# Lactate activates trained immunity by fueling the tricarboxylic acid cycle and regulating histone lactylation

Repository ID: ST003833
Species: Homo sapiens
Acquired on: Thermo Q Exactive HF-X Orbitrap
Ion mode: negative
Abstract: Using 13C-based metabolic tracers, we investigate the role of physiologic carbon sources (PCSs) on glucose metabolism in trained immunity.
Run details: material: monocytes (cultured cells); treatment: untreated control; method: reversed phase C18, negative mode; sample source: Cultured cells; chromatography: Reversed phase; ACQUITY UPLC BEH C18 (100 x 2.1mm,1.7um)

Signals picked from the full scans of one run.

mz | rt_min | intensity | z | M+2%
96.970 | 13.76 | 6.2e4 | - | -
145.051 | 13.76 | 7.1e3 | - | -
124.041 | 13.77 | 3.7e4 | - | -
133.015 | 13.78 | 1.8e4 | - | -
141.986 | 13.78 | 4.6e3 | - | -
96.970 | 13.78 | 6.0e4 | - | -
119.035 | 13.79 | 2.7e4 | - | -
96.960 | 13.80 | 3.0e4 | - | -
112.938 | 13.80 | 3.3e4 | - | -
140.987 | 13.80 | 7.7e4 | - | -
124.041 | 13.80 | 4.1e4 | - | -
111.020 | 13.80 | 3.8e4 | - | -
116.036 | 13.81 | 2.4e4 | - | -
96.970 | 13.81 | 6.2e4 | - | -
126.031 | 13.81 | 3.0e4 | - | -
78.959 | 13.82 | 1.7e4 | - | -
124.041 | 13.83 | 4.1e4 | - | -
102.949 | 13.83 | 3.7e4 | - | -
87.009 | 13.83 | 2.1e4 | - | -
112.986 | 13.83 | 4.6e4 | - | -
101.025 | 13.83 | 4.5e4 | - | -
122.025 | 13.83 | 3.4e4 | - | -
112.938 | 13.83 | 3.0e4 | - | -
76.970 | 13.85 | 3.0e4 | - | -
78.959 | 13.85 | 1.6e4 | - | -
151.062 | 13.85 | 4.7e3 | - | -
118.967 | 13.86 | 4.6e3 | - | -
140.987 | 13.86 | 7.7e4 | - | -
78.959 | 13.86 | 1.6e4 | - | -
96.970 | 13.87 | 6.0e4 | - | -
88.988 | 13.88 | 7.3e4 | - | -
112.986 | 13.88 | 4.6e4 | - | -
122.025 | 13.88 | 3.2e4 | - | -
105.020 | 13.88 | 2.5e4 | - | -
111.020 | 13.88 | 3.6e4 | - | -
88.041 | 13.88 | 2.3e4 | - | -
115.040 | 13.88 | 1.1e4 | - | -
140.987 | 13.89 | 8.0e4 | - | -
124.041 | 13.90 | 4.1e4 | - | -
96.960 | 13.90 | 2.8e4 | - | -
138.988 | 13.91 | 1.2e4 | - | -
145.051 | 13.91 | 7.1e3 | - | -
96.960 | 13.92 | 3.2e4 | - | -
130.051 | 13.92 | 1.8e4 | - | -
101.025 | 13.93 | 4.2e4 | - | -
96.978 | 13.93 | 6.4e3 | - | -
134.048 | 13.93 | 8.4e3 | - | -
78.959 | 13.94 | 1.6e4 | - | -
75.009 | 13.94 | 1.3e5 | - | -
112.986 | 13.95 | 5.0e4 | - | -
151.062 | 13.97 | 4.6e3 | - | -
124.041 | 13.98 | 4.3e4 | - | -
111.020 | 13.98 | 4.2e4 | - | -
119.035 | 13.98 | 3.0e4 | - | -
116.036 | 13.98 | 2.6e4 | - | -
87.009 | 13.98 | 2.4e4 | - | -
142.051 | 13.98 | 2.0e4 | - | -
145.051 | 13.98 | 8.8e3 | - | -
80.965 | 13.98 | 6.5e3 | - | -
121.030 | 13.98 | 2.0e4 | - | -
140.987 | 13.99 | 7.5e4 | 1 | -
101.025 | 13.99 | 4.9e4 | - | -
136.041 | 13.99 | 5.8e3 | - | -
75.009 | 14.00 | 1.3e5 | - | -
76.970 | 14.00 | 2.6e4 | - | -
112.938 | 14.01 | 2.8e4 | - | -
78.959 | 14.01 | 1.4e4 | - | -
151.007 | 14.01 | 7.4e3 | - | -
88.041 | 14.02 | 2.1e4 | - | -
76.970 | 14.03 | 2.9e4 | - | -
140.987 | 14.05 | 7.7e4 | - | -
101.025 | 14.05 | 4.5e4 | - | -
112.052 | 14.05 | 7.4e4 | - | -
112.938 | 14.05 | 2.9e4 | - | -
80.965 | 14.05 | 6.0e3 | - | -
122.025 | 14.06 | 3.6e4 | - | -
96.970 | 14.06 | 5.6e4 | - | -
87.009 | 14.06 | 2.3e4 | - | -
112.986 | 14.08 | 4.7e4 | - | -
126.031 | 14.08 | 2.8e4 | - | -
130.088 | 14.08 | 2.4e4 | - | -
88.041 | 14.08 | 2.3e4 | - | -
134.048 | 14.08 | 9.7e3 | - | -
124.041 | 14.09 | 4.0e4 | - | -
87.009 | 14.09 | 2.2e4 | 1 | -
76.970 | 14.10 | 2.8e4 | - | -
133.015 | 14.10 | 1.2e4 | - | -
140.987 | 14.10 | 7.6e4 | - | -
112.052 | 14.10 | 7.2e4 | - | -
88.988 | 14.12 | 5.4e4 | - | -
124.041 | 14.12 | 4.2e4 | - | -
87.009 | 14.12 | 2.2e4 | - | -
78.959 | 14.12 | 1.5e4 | - | -
76.970 | 14.14 | 2.7e4 | - | -
101.025 | 14.15 | 4.3e4 | - | -
96.978 | 14.15 | 6.3e3 | - | -
145.051 | 14.16 | 8.0e3 | - | -
112.986 | 14.17 | 4.9e4 | - | -
112.938 | 14.17 | 2.6e4 | - | -
105.020 | 14.18 | 2.1e4 | - | -
78.959 | 14.18 | 1.3e4 | - | -
71.014 | 14.18 | 5.8e3 | - | -
140.987 | 14.19 | 7.3e4 | - | -
134.048 | 14.19 | 8.9e3 | - | -
88.041 | 14.20 | 2.2e4 | - | -
88.988 | 14.20 | 5.5e4 | - | -
122.025 | 14.20 | 3.6e4 | - | -
130.051 | 14.20 | 1.7e4 | - | -
126.031 | 14.21 | 2.6e4 | - | -
140.987 | 14.21 | 6.9e4 | 1 | -
134.048 | 14.22 | 8.2e3 | - | -
140.987 | 14.23 | 7.7e4 | - | -
96.970 | 14.23 | 5.2e4 | - | -
124.041 | 14.23 | 4.5e4 | - | -
145.051 | 14.23 | 7.0e3 | - | -
112.938 | 14.23 | 2.5e4 | - | -
102.949 | 14.24 | 4.9e4 | - | -
102.056 | 14.25 | 5.9e3 | - | -
101.025 | 14.26 | 4.4e4 | - | -
111.020 | 14.26 | 3.6e4 | - | -
119.035 | 14.26 | 3.0e4 | - | -
126.031 | 14.26 | 2.8e4 | - | -
130.088 | 14.26 | 2.5e4 | - | -
116.072 | 14.26 | 2.4e4 | - | -
78.959 | 14.26 | 1.4e4 | - | -
88.041 | 14.29 | 2.3e4 | - | -
88.988 | 14.29 | 5.6e4 | - | -
76.970 | 14.29 | 2.7e4 | - | -
96.978 | 14.29 | 5.9e3 | - | -
140.987 | 14.30 | 6.9e4 | - | -
112.986 | 14.31 | 4.6e4 | - | -
88.988 | 14.32 | 5.9e4 | - | -
101.025 | 14.32 | 4.6e4 | - | -
112.938 | 14.32 | 2.6e4 | - | -
76.970 | 14.33 | 2.6e4 | - | -
102.949 | 14.34 | 4.8e4 | - | -
145.051 | 14.35 | 6.3e3 | - | -
126.031 | 14.36 | 2.6e4 | - | -
87.009 | 14.36 | 2.4e4 | - | -
116.036 | 14.36 | 2.2e4 | - | -
96.978 | 14.37 | 6.0e3 | - | -
140.987 | 14.37 | 7.4e4 | - | -
145.051 | 14.38 | 7.6e3 | - | -
111.009 | 14.38 | 5.7e3 | - | -
112.986 | 14.39 | 4.7e4 | - | -
122.025 | 14.39 | 3.6e4 | - | -
101.025 | 14.39 | 4.5e4 | - | -
102.949 | 14.40 | 5.1e4 | - | -
119.035 | 14.40 | 2.7e4 | - | -
117.020 | 14.40 | 1.9e4 | - | -
145.051 | 14.40 | 7.6e3 | - | -
112.938 | 14.41 | 2.3e4 | - | -
88.988 | 14.42 | 6.3e4 | - | -
124.041 | 14.42 | 4.4e4 | - | -
76.970 | 14.43 | 2.7e4 | - | -
96.960 | 14.43 | 1.8e4 | - | -
112.052 | 14.45 | 7.0e4 | - | -
88.988 | 14.45 | 5.3e4 | - | -
96.970 | 14.45 | 5.0e4 | - | -
78.959 | 14.45 | 1.2e4 | - | -
102.949 | 14.46 | 5.2e4 | - | -
134.048 | 14.46 | 9.5e3 | - | -
145.051 | 14.47 | 7.5e3 | - | -
112.986 | 14.47 | 4.3e4 | - | -
101.025 | 14.48 | 4.6e4 | - | -
126.031 | 14.49 | 2.7e4 | - | -
78.959 | 14.49 | 1.2e4 | - | -
111.020 | 14.49 | 3.7e4 | - | -
140.987 | 14.50 | 7.2e4 | - | -
122.025 | 14.50 | 3.7e4 | - | -
124.041 | 14.51 | 4.3e4 | - | -
88.988 | 14.52 | 5.7e4 | - | -
96.970 | 14.52 | 4.6e4 | - | -
112.986 | 14.52 | 4.7e4 | - | -
105.020 | 14.52 | 2.6e4 | 1 | -
76.970 | 14.54 | 2.3e4 | - | -
102.056 | 14.54 | 6.4e3 | - | -
140.987 | 14.54 | 7.1e4 | - | -
140.986 | 14.55 | 6.7e4 | - | -
105.020 | 14.55 | 2.4e4 | - | -
88.988 | 14.56 | 6.2e4 | - | -
126.031 | 14.56 | 2.7e4 | - | -
102.949 | 14.57 | 5.5e4 | - | -
96.960 | 14.57 | 2.2e4 | - | -
140.987 | 14.58 | 7.2e4 | 1 | -
145.051 | 14.58 | 7.5e3 | - | -
96.978 | 14.59 | 6.8e3 | - | -
112.052 | 14.60 | 7.1e4 | - | -
88.988 | 14.60 | 6.3e4 | - | -
122.025 | 14.60 | 3.6e4 | - | -
96.970 | 14.61 | 4.5e4 | - | -
145.051 | 14.61 | 7.3e3 | - | -
101.025 | 14.61 | 4.6e4 | - | -
138.988 | 14.61 | 1.3e4 | - | -
102.949 | 14.62 | 5.2e4 | - | -
112.986 | 14.62 | 4.7e4 | - | -
127.015 | 14.63 | 2.9e4 | - | -
119.035 | 14.63 | 2.8e4 | - | -
88.988 | 14.63 | 5.5e4 | - | -
101.025 | 14.63 | 4.3e4 | - | -
